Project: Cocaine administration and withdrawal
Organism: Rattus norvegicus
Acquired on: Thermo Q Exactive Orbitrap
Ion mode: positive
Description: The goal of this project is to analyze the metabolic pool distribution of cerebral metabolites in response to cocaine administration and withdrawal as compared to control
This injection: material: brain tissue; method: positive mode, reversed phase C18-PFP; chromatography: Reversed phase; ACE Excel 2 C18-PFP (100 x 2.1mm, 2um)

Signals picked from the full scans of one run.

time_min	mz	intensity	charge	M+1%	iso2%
3.97	483.6	3.7e4	-	-	-
3.97	858.2	3.6e4	-	-	-
3.97	836.8	3.2e4	-	-	-
3.98	797.3	7.3e4	1	54	-
3.98	798.2	5.5e4	-	-	-
3.98	548.2	4.1e4	-	-	-
3.98	896.2	3.8e4	-	-	-
3.98	771.2	3.7e4	-	-	-
3.98	920.6	3.7e4	-	-	-
3.98	890.2	3.5e4	-	-	-
3.99	546.8	5.6e4	-	-	-
3.99	797.7	5.3e4	-	-	-
3.99	242.0	4.6e4	-	-	-
3.99	538.3	3.8e4	1	40	-
4.00	722.8	3.3e4	-	-	-
4.01	298.3	3.8e4	-	-	-
4.01	803.4	4.8e4	1	78	-
4.01	374.3	4.4e4	-	-	-
4.01	861.7	4.2e4	-	-	-
4.02	773.6	1.4e5	-	-	-
4.02	786.0	7.4e4	1	66	-
4.02	972.6	6.8e4	-	-	-
4.02	964.3	6.4e4	1	85	-
4.02	560.4	5.1e4	-	-	-
4.02	961.6	4.8e4	-	-	-
4.02	874.0	4.4e4	-	-	-
4.03	775.7	1.6e5	1	40	-
4.03	95.9	1.1e5	-	-	-
4.03	936.4	9.4e4	-	-	-
4.03	789.7	8.9e4	1	50	-
4.03	973.1	8.5e4	1	47	-
4.03	569.0	8.1e4	1	57	-
4.03	391.1	6.7e4	-	-	-
4.03	788.7	6.6e4	-	-	-
4.03	783.3	6.3e4	1	24	-
4.03	428.4	5.1e4	1	32	-
4.03	970.1	4.7e4	1	92	-
4.03	877.8	4.1e4	-	-	-
4.03	806.9	3.6e4	1	72	-
4.03	835.9	3.3e4	-	-	-
4.03	967.2	4.3e4	-	-	-
4.03	812.3	3.7e4	-	-	-
4.03	864.7	3.7e4	-	-	-
4.03	926.2	3.6e4	-	-	-
4.03	804.9	3.5e4	-	-	-
4.04	936.8	1.4e5	1	25	-
4.04	774.5	6.8e4	-	-	-
4.04	803.0	4.8e4	-	-	-
4.05	939.7	8.0e4	-	-	-
4.05	380.2	7.7e4	1	27	-
4.05	941.6	5.9e4	-	-	-
4.05	952.5	4.6e4	-	-	-
4.05	592.4	4.4e4	-	-	-
4.05	870.0	4.3e4	-	-	-
4.05	997.0	4.3e4	-	-	-
4.05	956.2	4.2e4	-	-	-
4.06	590.9	6.1e4	-	-	-
4.06	951.9	6.0e4	-	-	-
4.06	942.2	5.5e4	1	57	-
4.06	945.5	4.3e4	-	-	-
4.06	947.8	3.8e4	-	-	-
4.06	863.4	3.4e4	-	-	-
4.06	602.0	3.4e4	-	-	-
4.06	582.3	3.2e4	-	-	-
4.06	934.3	1.4e5	1	41	-
4.06	405.7	1.2e5	-	-	-
4.06	764.1	5.1e4	-	-	-
4.07	916.9	1.0e5	-	-	-
4.07	940.7	8.7e4	-	-	-
4.07	764.5	6.5e4	-	-	-
4.07	907.1	6.2e4	-	-	-
4.07	600.1	6.1e4	-	-	-
4.07	717.4	5.1e4	1	38	-
4.07	363.1	4.1e4	-	-	-
4.07	258.2	3.4e4	-	-	-
4.07	290.2	3.3e4	-	-	-
4.08	129.1	8.0e4	-	-	-
4.08	907.6	4.8e4	-	-	-
4.08	996.4	4.2e4	-	-	-
4.08	948.5	1.5e5	1	54	-
4.08	941.1	6.5e4	-	-	-
4.08	983.3	5.2e4	-	-	-
4.08	300.1	3.8e4	-	-	-
4.08	302.2	3.6e4	-	-	-
4.08	816.0	3.3e4	-	-	-
4.09	420.4	1.3e5	-	-	-
4.09	992.0	8.7e4	1	51	-
4.09	170.2	6.0e4	-	-	-
4.09	612.9	4.2e4	-	-	-
4.09	156.1	4.2e4	-	-	-
4.09	920.2	3.6e4	1	91	-
4.10	991.5	7.9e4	-	-	-
4.10	922.8	3.2e4	-	-	-
4.11	211.2	1.1e5	-	-	-
4.11	194.2	7.6e4	-	-	-
4.11	331.3	5.1e4	-	-	-
4.11	326.1	4.3e4	-	-	-
4.11	895.1	3.5e4	-	-	-
4.11	360.3	3.8e4	-	-	-
4.12	643.4	1.4e5	-	-	-
4.12	840.5	1.3e5	-	-	-
4.12	845.7	1.2e5	-	-	-
4.12	635.0	4.5e4	-	-	-
4.12	858.4	4.4e4	-	-	-
4.12	869.4	3.9e4	-	-	-
4.12	429.4	3.8e4	-	-	-
4.12	228.1	3.7e4	-	-	-
4.12	436.8	3.5e4	-	-	-
4.12	892.2	3.3e4	1	81	-
4.12	646.0	3.3e4	1	33	-
4.12	917.3	3.2e4	-	-	-
4.13	848.4	7.9e4	1	32	-
4.13	909.1	7.4e4	-	-	-
4.13	888.0	6.4e4	-	-	-
4.13	924.9	5.1e4	1	88	-
4.13	861.5	4.6e4	-	-	-
4.13	308.2	4.0e4	-	-	-
4.13	938.7	3.9e4	-	-	-
4.13	895.8	3.3e4	-	-	-
4.13	908.6	1.5e5	1	28	-
4.13	975.3	1.0e5	-	-	-
4.13	813.0	8.2e4	1	40	-
4.13	913.6	6.6e4	-	-	-
4.13	745.5	6.0e4	1	41	23
4.13	907.8	4.5e4	-	-	-
4.13	890.0	3.3e4	-	-	-
4.13	915.6	3.2e4	-	-	-
4.14	913.0	7.5e4	1	59	-
4.14	955.6	6.3e4	1	67	-
4.14	879.4	5.0e4	1	80	-
4.14	824.8	3.5e4	-	-	-
4.15	665.5	1.3e5	-	-	-
4.15	873.7	9.9e4	-	-	-
4.15	831.6	9.7e4	-	-	-
4.15	823.5	8.1e4	1	66	-
4.15	981.4	7.2e4	1	34	-
4.15	916.4	4.9e4	-	-	-
4.15	957.5	4.3e4	-	-	-
4.15	751.5	4.1e4	-	-	-
4.15	438.1	3.3e4	-	-	-
4.15	988.4	3.2e4	-	-	-
4.15	974.9	6.9e4	-	-	-
4.15	443.9	4.9e4	-	-	-
4.15	445.2	4.7e4	-	-	-
4.15	438.5	4.3e4	-	-	-
4.15	347.3	3.5e4	-	-	-
4.16	729.8	5.2e4	1	50	-
4.16	735.9	4.0e4	-	-	-
4.16	346.2	4.0e4	-	-	-
4.16	214.1	3.5e4	-	-	-
4.17	427.4	5.0e4	1	26	-
4.17	919.7	4.7e4	-	-	-
4.17	687.4	6.3e4	-	-	-
4.17	963.5	5.7e4	-	-	-
4.17	458.7	4.0e4	-	-	-
4.18	811.1	1.4e5	-	-	-
4.18	688.0	7.8e4	-	-	-
4.18	466.0	7.3e4	-	-	-
4.18	966.4	5.7e4	-	-	-
4.18	224.2	5.4e4	-	-	-
4.18	453.1	4.7e4	-	-	-
4.18	972.1	4.6e4	-	-	-
4.18	983.5	4.2e4	-	-	-
4.18	897.7	3.9e4	-	-	-
4.19	995.7	1.2e5	1	50	-
4.19	884.7	1.2e5	1	34	-
4.19	851.8	6.2e4	1	84	-
4.19	827.1	4.3e4	-	-	-
4.19	881.7	4.0e4	-	-	-
4.20	927.8	1.3e5	-	-	-
4.20	813.6	1.0e5	-	-	-
4.20	968.8	9.2e4	-	-	-
4.20	946.1	7.2e4	1	77	-
4.20	827.9	7.0e4	1	51	-
4.20	823.6	6.5e4	-	-	-
4.20	882.6	6.4e4	-	-	-
4.20	824.4	5.9e4	1	58	-
4.20	878.7	5.6e4	-	-	-
4.20	892.0	5.4e4	1	62	-
4.20	822.5	5.2e4	-	-	-
4.20	851.3	4.6e4	-	-	-
4.20	830.0	4.6e4	-	-	-
4.20	805.5	4.5e4	-	-	-
4.20	961.5	4.2e4	-	-	-
4.20	980.0	4.1e4	1	96	-
4.20	877.1	3.9e4	-	-	-
4.20	924.5	3.9e4	-	-	-
4.20	964.6	3.8e4	-	-	-
4.20	993.6	3.6e4	-	-	-
4.20	903.9	3.4e4	-	-	-
4.20	986.4	3.3e4	1	64	-
4.20	979.4	3.2e4	-	-	-
4.20	969.6	1.2e5	1	34	-
4.20	710.0	8.2e4	-	-	-
4.20	948.7	7.1e4	-	-	-
4.20	883.6	6.7e4	-	-	-
4.20	950.3	5.7e4	-	-	-
4.20	480.7	5.4e4	-	-	-
4.20	474.4	5.2e4	-	-	-
4.20	467.8	4.9e4	-	-	-
